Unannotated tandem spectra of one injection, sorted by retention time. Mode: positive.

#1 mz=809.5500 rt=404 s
peak_mz | 182.8954 | 305.1367 | 311.2586 | 345.9417 | 347.8323 | 442.7250 | 457.8109 | 475.0348 | 483.8295 | 563.8198 | 637.2279 | 719.4011 | 806.4550 | 809.5535
RelativeIntensity | 12 | 13 | 14 | 15 | 13 | 13 | 12 | 13 | 12 | 13 | 15 | 14 | 13 | 100

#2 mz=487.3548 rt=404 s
peak_mz | 68.0472 | 135.0975 | 149.1307 | 156.8831 | 184.1790 | 291.0990 | 312.1019 | 398.7570 | 399.1625 | 441.1684 | 484.4075 | 484.4688 | 485.3820 | 487.3557
RelativeIntensity | 9 | 8 | 8 | 8 | 8 | 11 | 8 | 9 | 8 | 9 | 9 | 8 | 8 | 100

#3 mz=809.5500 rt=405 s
peak_mz | 332.8879 | 350.2754 | 359.8654 | 367.1858 | 371.1554 | 382.2734 | 450.2954 | 470.7713 | 573.4738 | 581.8358 | 595.4343 | 609.3175 | 689.8469 | 809.5584
RelativeIntensity | 16 | 17 | 23 | 16 | 18 | 16 | 17 | 15 | 16 | 19 | 16 | 16 | 17 | 100

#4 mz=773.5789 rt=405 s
peak_mz | 133.0991 | 163.1191 | 204.1441 | 219.1722 | 220.1773 | 292.1743 | 328.2125 | 378.1401 | 385.1898 | 451.2589 | 481.3196 | 496.3165 | 712.3607 | 773.5900
RelativeIntensity | 23 | 23 | 26 | 97 | 29 | 23 | 22 | 22 | 26 | 21 | 20 | 20 | 26 | 100

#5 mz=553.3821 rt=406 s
peak_mz | 86.9372 | 117.9573 | 190.9692 | 193.1539 | 214.1607 | 270.8833 | 284.1298 | 284.8370 | 285.1327 | 313.1812 | 333.2221 | 421.2152 | 464.8477 | 485.3981
RelativeIntensity | 18 | 19 | 21 | 18 | 18 | 19 | 20 | 18 | 18 | 100 | 20 | 22 | 20 | 23

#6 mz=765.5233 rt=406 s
peak_mz | 167.8740 | 174.0783 | 201.0194 | 222.9348 | 233.0503 | 260.9196 | 305.1889 | 311.8875 | 436.2782 | 509.3625 | 527.6542 | 688.8174 | 734.6965 | 765.5329
RelativeIntensity | 8 | 6 | 6 | 8 | 8 | 7 | 6 | 7 | 6 | 8 | 7 | 7 | 6 | 100

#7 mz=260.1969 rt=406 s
peak_mz | 69.0624 | 134.0838 | 190.1641 | 214.1200 | 229.1438 | 230.1515 | 231.1521 | 235.1048 | 244.1671 | 244.7896 | 245.1725 | 246.1753 | 258.1876 | 260.1985
RelativeIntensity | 6 | 8 | 6 | 12 | 16 | 21 | 10 | 6 | 100 | 6 | 26 | 9 | 7 | 96

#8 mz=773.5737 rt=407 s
peak_mz | 75.9970 | 203.1358 | 204.1413 | 219.1721 | 220.1730 | 295.2945 | 297.2576 | 300.8407 | 338.1086 | 353.0861 | 435.4221 | 496.9686 | 497.5945 | 550.3559
RelativeIntensity | 20 | 21 | 25 | 100 | 45 | 21 | 23 | 17 | 19 | 17 | 22 | 19 | 21 | 18

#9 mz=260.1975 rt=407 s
peak_mz | 201.1196 | 203.1245 | 228.1358 | 229.1436 | 229.9131 | 230.1534 | 231.1571 | 235.1164 | 244.1691 | 244.2224 | 245.1740 | 246.1774 | 247.1841 | 260.1996
RelativeIntensity | 3 | 3 | 8 | 7 | 3 | 18 | 5 | 3 | 100 | 3 | 31 | 3 | 3 | 50

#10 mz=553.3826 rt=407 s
peak_mz | 140.0772 | 237.2072 | 274.1989 | 307.9107 | 309.1204 | 313.1740 | 329.2050 | 406.8665 | 415.2358 | 445.1071 | 520.3053 | 550.6281 | 551.4012 | 551.8607
RelativeIntensity | 25 | 38 | 26 | 25 | 30 | 100 | 35 | 25 | 29 | 25 | 24 | 25 | 25 | 36

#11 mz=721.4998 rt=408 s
peak_mz | 198.0644 | 310.9603 | 335.0341 | 341.1532 | 381.1769 | 437.1143 | 481.3679 | 487.4307 | 513.4497 | 525.2939 | 560.3088 | 621.1863 | 718.4246 | 721.5054
RelativeIntensity | 5 | 5 | 5 | 5 | 4 | 5 | 6 | 5 | 5 | 6 | 4 | 4 | 4 | 100

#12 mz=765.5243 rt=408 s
peak_mz | 180.9706 | 189.0460 | 261.8272 | 275.1258 | 285.1731 | 356.8889 | 377.1732 | 379.7288 | 413.2872 | 487.3824 | 603.4117 | 731.4902 | 741.2717 | 765.5351
RelativeIntensity | 47 | 48 | 36 | 45 | 69 | 34 | 41 | 35 | 37 | 34 | 36 | 35 | 47 | 100

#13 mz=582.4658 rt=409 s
peak_mz | 102.0908 | 115.0392 | 123.1121 | 124.1194 | 128.1059 | 270.1664 | 311.2921 | 312.2967 | 368.2361 | 368.3493 | 369.3527 | 370.3520 | 394.3702 | 395.3700
RelativeIntensity | 19 | 20 | 13 | 8 | 9 | 6 | 90 | 26 | 10 | 100 | 34 | 8 | 11 | 6

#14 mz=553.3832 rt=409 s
peak_mz | 252.1404 | 269.8753 | 283.1298 | 312.1723 | 313.1794 | 313.2177 | 314.1765 | 336.9713 | 338.3282 | 364.1980 | 390.2260 | 423.4813 | 506.5006 | 551.3089
RelativeIntensity | 19 | 20 | 20 | 22 | 100 | 18 | 28 | 20 | 21 | 20 | 21 | 24 | 19 | 21

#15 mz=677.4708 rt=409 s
peak_mz | 107.9662 | 123.0590 | 197.1355 | 255.9378 | 280.2268 | 323.0083 | 358.1495 | 386.3979 | 386.8480 | 416.8515 | 483.2960 | 653.2748 | 675.4213 | 677.4789
RelativeIntensity | 3 | 4 | 3 | 3 | 3 | 3 | 3 | 4 | 3 | 4 | 3 | 3 | 3 | 100

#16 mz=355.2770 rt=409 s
peak_mz | 105.0718 | 112.0495 | 113.9070 | 133.0486 | 133.0691 | 197.8683 | 214.1316 | 219.1323 | 225.1125 | 240.1530 | 253.1591 | 325.2264 | 333.8728 | 355.2749
RelativeIntensity | 36 | 33 | 41 | 43 | 39 | 51 | 45 | 41 | 56 | 42 | 37 | 44 | 35 | 100

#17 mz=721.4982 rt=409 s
peak_mz | 175.9611 | 177.1141 | 223.1339 | 243.2661 | 286.1655 | 291.9181 | 309.1133 | 357.0881 | 456.2876 | 560.5164 | 585.2401 | 673.6585 | 684.5562 | 721.5039
RelativeIntensity | 17 | 10 | 10 | 16 | 11 | 14 | 13 | 10 | 13 | 11 | 12 | 11 | 11 | 100

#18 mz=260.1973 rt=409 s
peak_mz | 142.0844 | 147.0935 | 154.0712 | 162.1252 | 169.0908 | 171.0974 | 200.8811 | 202.1413 | 228.1328 | 231.0310 | 244.1174 | 245.1758 | 258.1428 | 260.1955
RelativeIntensity | 37 | 60 | 41 | 49 | 51 | 42 | 43 | 39 | 35 | 39 | 46 | 90 | 57 | 100

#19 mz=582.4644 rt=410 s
peak_mz | 53.0698 | 102.0911 | 115.0370 | 121.1017 | 123.1156 | 152.1010 | 155.0907 | 174.0862 | 311.2906 | 312.2957 | 340.8076 | 368.3508 | 369.3498 | 395.3599
RelativeIntensity | 6 | 27 | 17 | 6 | 23 | 6 | 6 | 6 | 67 | 22 | 6 | 100 | 35 | 6

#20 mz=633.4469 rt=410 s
peak_mz | 132.9889 | 183.1378 | 216.1226 | 221.9255 | 311.2516 | 317.1612 | 326.9157 | 328.1656 | 361.8240 | 428.5096 | 452.2743 | 592.3736 | 631.7425 | 633.4514
RelativeIntensity | 3 | 3 | 3 | 3 | 3 | 3 | 3 | 3 | 4 | 3 | 3 | 4 | 4 | 100

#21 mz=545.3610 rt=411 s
peak_mz | 123.1195 | 129.9877 | 134.1022 | 151.0938 | 178.1673 | 179.1463 | 270.1991 | 277.1964 | 327.2685 | 434.8367 | 457.7641 | 465.3027 | 475.5685 | 517.3401
RelativeIntensity | 90 | 90 | 70 | 86 | 72 | 100 | 80 | 80 | 98 | 78 | 68 | 70 | 74 | 70

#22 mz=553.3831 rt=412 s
peak_mz | 55.9112 | 66.0783 | 98.0975 | 117.9573 | 177.1618 | 238.9670 | 298.3602 | 312.1662 | 313.1774 | 314.1837 | 315.1808 | 360.9273 | 497.2794 | 551.6369
RelativeIntensity | 18 | 21 | 18 | 18 | 23 | 22 | 22 | 24 | 100 | 28 | 24 | 19 | 18 | 24

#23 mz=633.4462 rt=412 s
peak_mz | 200.1033 | 221.0043 | 226.9431 | 230.1093 | 344.3517 | 352.8132 | 381.0720 | 402.0310 | 420.8722 | 437.2290 | 438.2327 | 622.8790 | 631.4225 | 633.4529
RelativeIntensity | 3 | 2 | 3 | 2 | 3 | 3 | 3 | 3 | 3 | 3 | 4 | 3 | 3 | 100

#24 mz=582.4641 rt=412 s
peak_mz | 102.0930 | 123.1179 | 127.1351 | 129.9831 | 234.1452 | 261.0258 | 311.1397 | 311.2919 | 312.2969 | 368.3508 | 369.3525 | 422.1880 | 478.8340 | 582.4671
RelativeIntensity | 18 | 30 | 19 | 18 | 24 | 20 | 19 | 61 | 49 | 100 | 65 | 18 | 21 | 26

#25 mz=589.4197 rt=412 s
peak_mz | 123.1209 | 206.1540 | 316.8672 | 325.7256 | 349.1812 | 351.1813 | 373.1138 | 393.1952 | 393.2315 | 425.2281 | 434.3016 | 454.1855 | 476.4372 | 589.4241
RelativeIntensity | 4 | 4 | 4 | 3 | 3 | 4 | 4 | 3 | 4 | 4 | 4 | 4 | 4 | 100

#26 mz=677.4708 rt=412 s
peak_mz | 191.1041 | 230.1576 | 349.1031 | 383.1477 | 476.6674 | 481.2674 | 493.9959 | 494.7704 | 511.2601 | 549.4412 | 587.1244 | 645.3325 | 663.4277 | 677.4744
RelativeIntensity | 50 | 46 | 39 | 41 | 47 | 39 | 36 | 43 | 43 | 36 | 42 | 49 | 43 | 100

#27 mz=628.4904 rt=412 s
peak_mz | 133.0863 | 153.0919 | 158.9692 | 176.9950 | 177.1248 | 179.9545 | 185.8847 | 288.9317 | 302.1195 | 308.1867 | 320.8549 | 321.2151 | 437.0477 | 585.4328
RelativeIntensity | 100 | 33 | 33 | 29 | 37 | 39 | 28 | 41 | 30 | 33 | 36 | 33 | 33 | 34

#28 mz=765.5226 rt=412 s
peak_mz | 148.9849 | 161.0160 | 221.0931 | 288.9298 | 331.2631 | 334.1784 | 468.6577 | 472.2453 | 487.1935 | 533.7481 | 555.6733 | 721.4848 | 763.5136 | 765.5219
RelativeIntensity | 11 | 16 | 12 | 10 | 10 | 11 | 11 | 10 | 10 | 10 | 10 | 14 | 10 | 100

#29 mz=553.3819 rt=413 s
peak_mz | 117.9606 | 159.0872 | 175.9796 | 178.1408 | 185.9662 | 216.1168 | 263.1982 | 310.9041 | 312.1689 | 313.1779 | 314.1806 | 387.1809 | 397.9467 | 415.1871
RelativeIntensity | 13 | 13 | 14 | 13 | 12 | 13 | 13 | 12 | 14 | 100 | 27 | 13 | 15 | 12

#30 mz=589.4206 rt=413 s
peak_mz | 147.0790 | 184.8902 | 266.9926 | 282.9021 | 319.3237 | 385.1978 | 393.2048 | 394.2186 | 418.5154 | 423.0064 | 470.0764 | 483.9172 | 587.4080 | 589.4269
RelativeIntensity | 3 | 3 | 3 | 2 | 2 | 3 | 6 | 3 | 3 | 2 | 2 | 2 | 3 | 100

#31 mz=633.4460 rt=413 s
peak_mz | 110.0923 | 129.9900 | 177.1089 | 196.9455 | 251.1680 | 252.7983 | 311.2973 | 324.2473 | 337.1139 | 378.8643 | 402.3144 | 429.0826 | 468.2958 | 633.4541
RelativeIntensity | 13 | 11 | 11 | 12 | 12 | 13 | 11 | 13 | 13 | 11 | 11 | 11 | 12 | 100

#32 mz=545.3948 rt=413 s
peak_mz | 118.0957 | 155.0709 | 157.9945 | 176.1169 | 181.1420 | 238.8778 | 242.0383 | 252.0583 | 349.1887 | 378.1944 | 526.7951 | 543.2582 | 543.6712 | 545.3995
RelativeIntensity | 7 | 6 | 6 | 6 | 6 | 6 | 6 | 6 | 7 | 6 | 6 | 6 | 6 | 100

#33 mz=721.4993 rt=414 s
peak_mz | 174.9355 | 175.1278 | 256.2054 | 278.9156 | 373.2137 | 384.7878 | 406.8464 | 468.3174 | 547.8748 | 566.9530 | 608.3159 | 673.2300 | 719.4653 | 721.5015
RelativeIntensity | 10 | 12 | 10 | 12 | 10 | 10 | 11 | 10 | 14 | 13 | 12 | 11 | 11 | 100

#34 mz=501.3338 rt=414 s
peak_mz | 135.1230 | 155.0313 | 184.8739 | 193.0571 | 197.0517 | 202.9146 | 252.8774 | 277.1367 | 280.2369 | 306.1773 | 391.4223 | 419.2160 | 456.3259 | 471.5405
RelativeIntensity | 65 | 81 | 74 | 81 | 79 | 84 | 67 | 67 | 100 | 65 | 72 | 88 | 79 | 79

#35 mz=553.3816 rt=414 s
peak_mz | 133.9801 | 186.0205 | 225.0409 | 282.8687 | 312.1616 | 313.1227 | 313.1758 | 314.1815 | 315.1772 | 316.2085 | 339.0243 | 347.7879 | 506.3484 | 553.3812
RelativeIntensity | 9 | 10 | 11 | 9 | 12 | 9 | 100 | 11 | 16 | 9 | 11 | 9 | 11 | 27

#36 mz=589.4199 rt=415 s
peak_mz | 146.8209 | 157.9670 | 183.1109 | 301.1343 | 303.1652 | 329.1725 | 361.1127 | 387.9372 | 396.2175 | 422.7404 | 526.9322 | 583.3157 | 587.0425 | 589.4268
RelativeIntensity | 6 | 6 | 7 | 6 | 8 | 7 | 12 | 7 | 6 | 8 | 6 | 7 | 8 | 100

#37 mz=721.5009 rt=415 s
peak_mz | 206.8434 | 226.9439 | 238.0909 | 240.9897 | 295.8831 | 310.9498 | 346.7938 | 355.7317 | 375.2854 | 382.4370 | 401.2734 | 469.4207 | 644.2509 | 721.5009
RelativeIntensity | 23 | 20 | 19 | 18 | 19 | 18 | 18 | 19 | 18 | 18 | 25 | 18 | 23 | 100

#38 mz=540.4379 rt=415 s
peak_mz | 102.0518 | 133.0869 | 137.1317 | 214.0388 | 267.2106 | 313.8134 | 314.1202 | 328.2050 | 369.2102 | 395.4809 | 438.1886 | 451.0393 | 451.9909 | 538.4094
RelativeIntensity | 61 | 100 | 79 | 64 | 57 | 60 | 60 | 56 | 57 | 76 | 65 | 81 | 72 | 65

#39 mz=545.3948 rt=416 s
peak_mz | 109.0735 | 158.1022 | 209.1140 | 219.1089 | 250.1723 | 293.1029 | 325.1836 | 344.1747 | 368.2816 | 395.1685 | 484.4036 | 487.7167 | 543.4188 | 545.3999
RelativeIntensity | 4 | 4 | 5 | 4 | 4 | 4 | 4 | 5 | 4 | 4 | 5 | 4 | 6 | 100

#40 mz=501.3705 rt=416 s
peak_mz | 47.9725 | 123.1276 | 151.1478 | 178.9760 | 256.2597 | 295.0656 | 367.7050 | 383.0252 | 416.1978 | 432.0855 | 446.0779 | 447.7147 | 486.2540 | 501.3763
RelativeIntensity | 3 | 3 | 3 | 3 | 3 | 3 | 3 | 3 | 3 | 3 | 3 | 3 | 3 | 100

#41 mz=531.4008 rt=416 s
peak_mz | 88.0693 | 97.0614 | 104.9981 | 180.9948 | 185.8876 | 253.0517 | 278.2448 | 286.0007 | 287.2273 | 410.3590 | 474.2720 | 528.3544 | 529.5583 | 531.4058
RelativeIntensity | 17 | 16 | 100 | 15 | 17 | 17 | 17 | 18 | 16 | 21 | 17 | 16 | 16 | 18

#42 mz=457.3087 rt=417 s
peak_mz | 93.8817 | 111.0090 | 120.0942 | 142.1248 | 155.0586 | 174.8093 | 178.8988 | 206.9923 | 232.8105 | 301.1448 | 425.2880 | 440.3163 | 445.3383 | 447.3189
RelativeIntensity | 77 | 82 | 82 | 85 | 76 | 94 | 74 | 100 | 84 | 77 | 79 | 81 | 79 | 81

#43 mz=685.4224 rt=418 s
peak_mz | 167.9696 | 256.0567 | 299.8959 | 300.0356 | 301.1830 | 353.2579 | 354.0957 | 354.2657 | 355.1841 | 356.0943 | 465.0586 | 553.3819 | 665.3882 | 683.4212
RelativeIntensity | 45 | 37 | 43 | 65 | 45 | 100 | 63 | 53 | 46 | 53 | 51 | 47 | 44 | 44

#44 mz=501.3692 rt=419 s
peak_mz | 114.0601 | 123.9705 | 133.1062 | 150.1340 | 223.1580 | 247.1655 | 249.7947 | 333.2697 | 370.2285 | 426.3210 | 443.7564 | 484.3030 | 499.5728 | 501.3723
RelativeIntensity | 14 | 14 | 14 | 12 | 14 | 15 | 11 | 11 | 16 | 11 | 12 | 11 | 13 | 100

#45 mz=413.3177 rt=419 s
peak_mz | 73.9942 | 92.0242 | 109.0964 | 122.0961 | 129.9855 | 176.1514 | 184.1090 | 198.1290 | 199.0912 | 301.1208 | 313.1986 | 316.1522 | 355.3192 | 359.3601
RelativeIntensity | 72 | 69 | 79 | 66 | 61 | 100 | 72 | 66 | 79 | 66 | 73 | 91 | 61 | 64

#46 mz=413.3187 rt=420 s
peak_mz | 123.0436 | 141.0896 | 175.1251 | 184.9686 | 187.9556 | 190.1614 | 190.9445 | 196.1056 | 223.1310 | 250.1249 | 267.8193 | 279.7040 | 402.8654 | 413.3220
RelativeIntensity | 8 | 7 | 8 | 7 | 7 | 7 | 7 | 8 | 8 | 7 | 7 | 9 | 7 | 100

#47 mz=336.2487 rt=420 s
peak_mz | 104.1090 | 107.0890 | 120.0112 | 136.1104 | 145.0823 | 150.0886 | 152.1042 | 182.1210 | 185.0173 | 194.0766 | 195.0867 | 206.9349 | 224.1277 | 336.2535
RelativeIntensity | 7 | 8 | 8 | 8 | 7 | 16 | 19 | 7 | 8 | 14 | 16 | 7 | 100 | 23

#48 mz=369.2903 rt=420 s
peak_mz | 105.0616 | 111.0425 | 128.1087 | 133.0991 | 147.1176 | 158.8814 | 212.1469 | 222.1242 | 240.8630 | 273.1550 | 298.2365 | 304.1988 | 367.2698 | 369.2957
RelativeIntensity | 35 | 39 | 35 | 38 | 38 | 39 | 39 | 28 | 28 | 35 | 30 | 40 | 44 | 100

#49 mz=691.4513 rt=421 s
peak_mz | 142.9374 | 160.9604 | 187.9092 | 196.9371 | 199.1303 | 219.9846 | 245.0887 | 313.1754 | 487.7998 | 553.3874 | 554.4352 | 565.6693 | 586.3867 | 691.4571
RelativeIntensity | 18 | 14 | 19 | 15 | 17 | 14 | 14 | 16 | 18 | 15 | 18 | 16 | 18 | 100

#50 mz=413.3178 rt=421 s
peak_mz | 95.0791 | 105.0594 | 106.0574 | 143.0919 | 160.0877 | 186.1288 | 191.1836 | 199.0065 | 296.1019 | 341.2410 | 344.3439 | 367.4143 | 396.4052 | 413.3204
RelativeIntensity | 9 | 9 | 12 | 12 | 9 | 11 | 10 | 9 | 11 | 11 | 11 | 9 | 13 | 100

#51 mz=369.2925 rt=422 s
peak_mz | 95.0558 | 98.0639 | 147.0788 | 173.0974 | 203.1725 | 214.1401 | 237.0966 | 239.1142 | 256.2974 | 285.7949 | 340.2306 | 340.4142 | 356.2982 | 369.2951
RelativeIntensity | 22 | 22 | 27 | 20 | 25 | 24 | 21 | 24 | 21 | 21 | 24 | 20 | 21 | 100

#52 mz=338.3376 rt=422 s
peak_mz | 91.0508 | 105.0696 | 118.0566 | 128.1086 | 184.8845 | 196.0942 | 196.9484 | 208.1103 | 216.8164 | 240.1744 | 259.0323 | 270.8601 | 281.0468 | 291.2074
RelativeIntensity | 57 | 45 | 66 | 43 | 46 | 55 | 43 | 40 | 60 | 100 | 48 | 48 | 48 | 41

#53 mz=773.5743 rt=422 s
peak_mz | 88.0616 | 105.0737 | 118.0934 | 124.0545 | 188.1082 | 204.1524 | 219.1721 | 219.2499 | 220.1771 | 249.1249 | 346.2190 | 453.9728 | 512.3806 | 771.4857
RelativeIntensity | 16 | 20 | 18 | 15 | 20 | 16 | 100 | 15 | 15 | 18 | 18 | 16 | 16 | 16

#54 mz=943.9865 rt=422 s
peak_mz | 119.0840 | 289.8605 | 313.1801 | 372.2948 | 413.2704 | 466.9308 | 485.3493 | 502.4497 | 553.2530 | 554.2565 | 554.2893 | 594.6180 | 602.4969 | 761.9075
RelativeIntensity | 70 | 70 | 97 | 74 | 64 | 68 | 64 | 68 | 88 | 100 | 67 | 74 | 74 | 70

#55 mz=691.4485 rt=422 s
peak_mz | 151.0594 | 235.9028 | 266.2220 | 304.9731 | 305.0599 | 350.1559 | 396.2328 | 400.2724 | 421.2392 | 429.2511 | 499.2514 | 639.3538 | 645.4024 | 691.4565
RelativeIntensity | 98 | 85 | 94 | 94 | 96 | 87 | 96 | 85 | 96 | 100 | 85 | 92 | 98 | 96

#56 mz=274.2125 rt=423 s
peak_mz | 174.0878 | 174.1274 | 215.1345 | 228.1400 | 229.1489 | 230.1498 | 242.1542 | 243.1612 | 244.1682 | 249.1353 | 258.1839 | 259.1886 | 260.1909 | 274.2146
RelativeIntensity | 6 | 5 | 4 | 4 | 5 | 10 | 8 | 8 | 24 | 4 | 100 | 41 | 9 | 73

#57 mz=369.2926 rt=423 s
peak_mz | 105.0676 | 129.8355 | 134.0952 | 174.1307 | 200.0327 | 206.0938 | 252.1560 | 265.1385 | 276.1036 | 312.0033 | 329.2949 | 351.9385 | 356.2857 | 369.2935
RelativeIntensity | 28 | 27 | 24 | 24 | 25 | 27 | 30 | 36 | 28 | 33 | 33 | 23 | 39 | 100

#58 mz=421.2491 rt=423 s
peak_mz | 137.1456 | 141.9965 | 153.0536 | 171.1389 | 178.9597 | 188.0700 | 208.1017 | 231.1500 | 247.1650 | 258.2257 | 259.2054 | 264.1962 | 361.2297 | 419.2155
RelativeIntensity | 42 | 40 | 100 | 43 | 36 | 37 | 41 | 60 | 37 | 44 | 38 | 38 | 37 | 60

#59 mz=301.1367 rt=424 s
peak_mz | 47.9532 | 133.9846 | 149.0917 | 156.9727 | 171.1035 | 172.1142 | 173.1079 | 184.1167 | 185.1201 | 199.1217 | 212.2359 | 212.8605 | 232.8709 | 299.2527
RelativeIntensity | 39 | 40 | 34 | 38 | 40 | 42 | 40 | 34 | 34 | 36 | 100 | 41 | 39 | 44

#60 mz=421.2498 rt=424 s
peak_mz | 121.0777 | 122.0630 | 122.9751 | 126.9803 | 141.0518 | 149.1356 | 153.0569 | 174.8934 | 183.0301 | 200.0385 | 212.1382 | 239.1178 | 275.9154 | 309.1227
RelativeIntensity | 54 | 61 | 64 | 53 | 48 | 56 | 100 | 50 | 49 | 54 | 60 | 50 | 53 | 59

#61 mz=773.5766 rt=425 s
peak_mz | 166.9803 | 175.1172 | 195.0256 | 203.1509 | 219.1733 | 220.1796 | 261.1480 | 291.1670 | 331.2666 | 346.7937 | 466.3165 | 510.3355 | 680.8845 | 773.5817
RelativeIntensity | 22 | 19 | 15 | 17 | 100 | 14 | 15 | 14 | 14 | 15 | 18 | 23 | 17 | 59

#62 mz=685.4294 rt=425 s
peak_mz | 141.0660 | 190.1230 | 233.1628 | 327.7620 | 337.2308 | 360.7874 | 397.2482 | 403.2531 | 408.8078 | 455.0682 | 468.9334 | 527.7045 | 619.4709 | 685.4340
RelativeIntensity | 21 | 17 | 17 | 17 | 23 | 22 | 20 | 18 | 18 | 17 | 20 | 17 | 17 | 100

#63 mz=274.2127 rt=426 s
peak_mz | 119.0755 | 132.0793 | 158.0971 | 172.1144 | 184.1062 | 242.1602 | 243.1566 | 244.1661 | 245.1729 | 249.1360 | 258.1839 | 259.1859 | 263.1494 | 274.2146
RelativeIntensity | 24 | 24 | 21 | 18 | 35 | 22 | 21 | 71 | 21 | 20 | 100 | 28 | 19 | 89

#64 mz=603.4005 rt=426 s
peak_mz | 110.9753 | 184.8848 | 204.0959 | 331.4008 | 361.2187 | 374.2335 | 398.2209 | 463.1887 | 471.6746 | 540.1731 | 551.3279 | 574.4421 | 580.4351 | 603.4075
RelativeIntensity | 18 | 16 | 18 | 19 | 15 | 19 | 15 | 15 | 15 | 20 | 18 | 15 | 18 | 100

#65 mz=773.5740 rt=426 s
peak_mz | 98.0660 | 192.2174 | 203.1432 | 219.1737 | 220.1764 | 258.1494 | 337.2346 | 456.2835 | 517.0779 | 554.3933 | 581.3754 | 584.8889 | 715.4776 | 771.5076
RelativeIntensity | 16 | 17 | 21 | 100 | 22 | 14 | 17 | 14 | 20 | 18 | 14 | 15 | 19 | 15

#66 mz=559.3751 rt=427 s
peak_mz | 142.9970 | 182.9898 | 189.1446 | 253.0484 | 296.8461 | 316.1838 | 362.2446 | 362.2825 | 376.8565 | 474.3586 | 504.1563 | 524.5546 | 549.3108 | 559.3829
RelativeIntensity | 13 | 13 | 12 | 12 | 12 | 13 | 18 | 12 | 13 | 14 | 16 | 13 | 14 | 100

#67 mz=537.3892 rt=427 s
peak_mz | 68.9500 | 94.0438 | 101.0649 | 107.0664 | 115.0741 | 184.8929 | 225.0410 | 233.0839 | 281.0573 | 321.2866 | 342.9055 | 395.2040 | 494.0713 | 535.2940
RelativeIntensity | 40 | 39 | 62 | 37 | 51 | 38 | 49 | 45 | 50 | 37 | 43 | 50 | 41 | 100

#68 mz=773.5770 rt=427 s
peak_mz | 75.9745 | 143.8503 | 157.1001 | 160.9151 | 203.1403 | 219.1742 | 220.1726 | 294.1227 | 352.8022 | 489.2166 | 548.3130 | 635.4153 | 771.4799 | 773.5822
RelativeIntensity | 19 | 14 | 15 | 19 | 24 | 100 | 28 | 15 | 15 | 17 | 15 | 16 | 22 | 74

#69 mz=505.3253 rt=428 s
peak_mz | 94.0708 | 132.1457 | 155.0906 | 163.1148 | 179.0665 | 185.8930 | 202.0792 | 251.1933 | 259.0584 | 379.0273 | 445.3004 | 447.2809 | 503.4013 | 505.3283
RelativeIntensity | 32 | 47 | 34 | 38 | 53 | 32 | 35 | 32 | 34 | 31 | 32 | 33 | 34 | 100

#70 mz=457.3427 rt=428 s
peak_mz | 122.0939 | 145.1016 | 169.0650 | 185.0851 | 194.0624 | 198.0785 | 200.1456 | 209.0276 | 258.1845 | 329.1401 | 353.0677 | 353.2210 | 369.1491 | 457.3481
RelativeIntensity | 28 | 28 | 35 | 29 | 30 | 27 | 37 | 32 | 26 | 29 | 43 | 27 | 28 | 100

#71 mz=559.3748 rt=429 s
peak_mz | 219.2119 | 219.9197 | 240.9279 | 278.1679 | 284.8203 | 300.0369 | 328.9920 | 335.1835 | 379.0194 | 391.2412 | 416.2626 | 538.3519 | 557.4029 | 559.3730
RelativeIntensity | 25 | 26 | 29 | 27 | 22 | 21 | 22 | 25 | 22 | 28 | 25 | 22 | 24 | 100

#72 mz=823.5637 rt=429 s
peak_mz | 90.9750 | 133.0624 | 158.9567 | 266.1120 | 301.1343 | 332.9461 | 448.3844 | 485.3413 | 549.7119 | 558.2334 | 567.7258 | 568.3663 | 737.9860 | 823.5687
RelativeIntensity | 23 | 26 | 25 | 23 | 25 | 32 | 29 | 22 | 22 | 24 | 30 | 23 | 24 | 100

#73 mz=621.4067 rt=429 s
peak_mz | 109.1005 | 151.1942 | 174.1283 | 185.9933 | 186.8956 | 276.8320 | 303.8136 | 385.2330 | 426.0083 | 447.3060 | 494.4251 | 561.3509 | 577.3414 | 619.4088
RelativeIntensity | 70 | 98 | 81 | 84 | 95 | 72 | 77 | 72 | 81 | 77 | 86 | 100 | 95 | 84

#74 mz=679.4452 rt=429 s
peak_mz | 123.0811 | 149.0943 | 219.1736 | 306.1321 | 344.3111 | 384.1321 | 486.7630 | 512.2654 | 537.4286 | 563.3664 | 641.4350 | 677.4802 | 677.5233 | 679.4484
RelativeIntensity | 29 | 25 | 24 | 27 | 28 | 24 | 26 | 34 | 24 | 24 | 30 | 30 | 24 | 100

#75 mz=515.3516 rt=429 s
peak_mz | 95.0113 | 121.0667 | 161.0918 | 163.1522 | 185.0932 | 213.9308 | 234.1882 | 237.1398 | 252.8679 | 276.2793 | 301.2932 | 319.1921 | 495.3018 | 515.3527
RelativeIntensity | 17 | 13 | 15 | 16 | 15 | 15 | 13 | 14 | 13 | 19 | 15 | 15 | 14 | 100

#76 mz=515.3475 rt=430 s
peak_mz | 109.1017 | 110.9482 | 121.0961 | 184.8849 | 186.8956 | 211.0092 | 272.0050 | 341.8632 | 369.9525 | 408.3775 | 495.3683 | 495.4791 | 513.3818 | 515.3541
RelativeIntensity | 16 | 18 | 18 | 15 | 16 | 20 | 15 | 15 | 17 | 15 | 19 | 15 | 18 | 100

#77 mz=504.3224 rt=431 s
peak_mz | 121.0667 | 181.1313 | 193.0765 | 197.0853 | 234.1517 | 236.1278 | 331.1907 | 369.2255 | 381.1848 | 392.2024 | 444.3096 | 444.4146 | 483.1688 | 504.3279
RelativeIntensity | 44 | 38 | 40 | 38 | 40 | 72 | 41 | 38 | 45 | 85 | 100 | 38 | 52 | 56

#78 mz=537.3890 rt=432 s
peak_mz | 114.0877 | 117.0921 | 123.1320 | 184.8848 | 233.0717 | 244.2793 | 269.7545 | 281.2809 | 348.1741 | 351.1367 | 386.4686 | 448.3465 | 513.3977 | 537.3939
RelativeIntensity | 16 | 16 | 16 | 17 | 17 | 25 | 18 | 17 | 17 | 17 | 17 | 18 | 18 | 100

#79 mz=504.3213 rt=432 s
peak_mz | 145.0992 | 181.1273 | 184.8899 | 202.9402 | 234.1151 | 239.1795 | 298.1850 | 303.1499 | 332.1888 | 343.3405 | 444.3226 | 452.4397 | 479.0432 | 504.3257
RelativeIntensity | 48 | 51 | 57 | 49 | 51 | 47 | 45 | 51 | 67 | 45 | 62 | 46 | 46 | 100

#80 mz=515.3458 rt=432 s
peak_mz | 111.0803 | 121.0625 | 133.1015 | 138.1358 | 149.0481 | 242.1251 | 243.1296 | 321.2937 | 363.1695 | 462.4008 | 469.3475 | 481.1846 | 513.4138 | 515.3486
RelativeIntensity | 45 | 40 | 41 | 38 | 50 | 38 | 38 | 40 | 47 | 37 | 42 | 37 | 49 | 100

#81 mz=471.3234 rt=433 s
peak_mz | 135.0003 | 149.1313 | 155.0734 | 182.8335 | 185.0904 | 197.9243 | 198.0531 | 369.0188 | 369.3477 | 381.1179 | 453.3120 | 469.3343 | 469.4008 | 471.3267
RelativeIntensity | 35 | 37 | 27 | 25 | 36 | 27 | 36 | 35 | 29 | 31 | 25 | 33 | 39 | 100

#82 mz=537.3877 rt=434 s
peak_mz | 101.9593 | 113.9388 | 127.0453 | 135.1183 | 174.9750 | 212.9274 | 223.0655 | 255.1200 | 477.3237 | 497.3990 | 499.4031 | 508.5946 | 535.3172 | 535.4022
RelativeIntensity | 65 | 66 | 100 | 70 | 73 | 62 | 77 | 76 | 70 | 79 | 79 | 68 | 63 | 63

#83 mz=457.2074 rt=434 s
peak_mz | 155.0659 | 183.0860 | 194.0850 | 195.0904 | 196.1223 | 197.0851 | 197.1114 | 210.1033 | 211.1083 | 233.1494 | 248.1142 | 252.1404 | 259.2344 | 457.2070
RelativeIntensity | 32 | 46 | 100 | 61 | 33 | 33 | 39 | 48 | 63 | 60 | 29 | 31 | 30 | 43

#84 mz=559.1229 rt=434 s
peak_mz | 159.8739 | 163.1521 | 175.1145 | 213.1395 | 227.0398 | 256.8811 | 256.9290 | 283.0560 | 298.1298 | 302.1574 | 356.0582 | 493.2925 | 556.3959 | 559.1251
RelativeIntensity | 30 | 32 | 32 | 31 | 29 | 33 | 27 | 27 | 32 | 40 | 26 | 28 | 30 | 100

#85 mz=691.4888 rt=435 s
peak_mz | 149.1258 | 200.1483 | 302.1297 | 308.9628 | 315.1828 | 329.1146 | 413.7970 | 420.4720 | 540.5521 | 545.3337 | 553.2360 | 607.3784 | 629.4005 | 691.4949
RelativeIntensity | 12 | 12 | 12 | 15 | 12 | 13 | 12 | 12 | 12 | 12 | 12 | 13 | 12 | 100

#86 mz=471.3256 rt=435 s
peak_mz | 109.1046 | 125.8791 | 145.1039 | 167.2118 | 183.0085 | 213.1599 | 253.8214 | 303.2968 | 349.1141 | 368.3500 | 389.4124 | 469.3325 | 469.3628 | 471.3289
RelativeIntensity | 31 | 37 | 41 | 32 | 33 | 34 | 33 | 30 | 31 | 30 | 30 | 30 | 46 | 100

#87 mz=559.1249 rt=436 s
peak_mz | 114.1089 | 133.1015 | 149.1325 | 227.0340 | 228.0337 | 261.0549 | 287.0046 | 311.2869 | 340.1651 | 355.0751 | 412.5067 | 421.1827 | 462.5249 | 559.1287
RelativeIntensity | 24 | 23 | 22 | 42 | 24 | 20 | 24 | 27 | 23 | 20 | 24 | 20 | 22 | 100

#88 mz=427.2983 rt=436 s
peak_mz | 125.1322 | 133.0717 | 134.0885 | 161.9570 | 176.1351 | 247.1434 | 247.1653 | 254.9168 | 255.1202 | 256.0749 | 289.1431 | 326.2504 | 410.3025 | 427.2976
RelativeIntensity | 28 | 33 | 37 | 48 | 27 | 29 | 35 | 41 | 29 | 33 | 33 | 44 | 26 | 100

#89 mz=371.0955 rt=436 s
peak_mz | 47.0219 | 112.0622 | 130.1625 | 149.0408 | 165.1285 | 224.1461 | 239.2626 | 250.9883 | 266.9992 | 269.9823 | 286.0108 | 357.2952 | 368.4285 | 369.3983
RelativeIntensity | 42 | 46 | 43 | 40 | 43 | 48 | 51 | 48 | 100 | 58 | 53 | 49 | 47 | 43

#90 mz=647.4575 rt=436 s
peak_mz | 192.9991 | 218.1171 | 233.1750 | 255.8774 | 270.8704 | 331.2885 | 452.7446 | 522.6417 | 535.3334 | 562.3854 | 564.5198 | 575.3060 | 585.0381 | 594.2357
RelativeIntensity | 68 | 72 | 100 | 72 | 79 | 80 | 66 | 77 | 86 | 70 | 63 | 69 | 61 | 68

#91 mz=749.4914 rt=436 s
peak_mz | 142.1248 | 187.1025 | 248.8894 | 266.9049 | 288.1185 | 319.2847 | 381.3092 | 448.2075 | 466.2695 | 470.6809 | 510.1807 | 586.1942 | 747.4191 | 749.5015
RelativeIntensity | 42 | 44 | 40 | 54 | 44 | 43 | 52 | 52 | 45 | 41 | 46 | 43 | 46 | 100

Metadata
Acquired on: maXis
Sample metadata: run type: standard; dose: 10 µM; extract: methanol
Title: NIH Pharmacologically Active Library
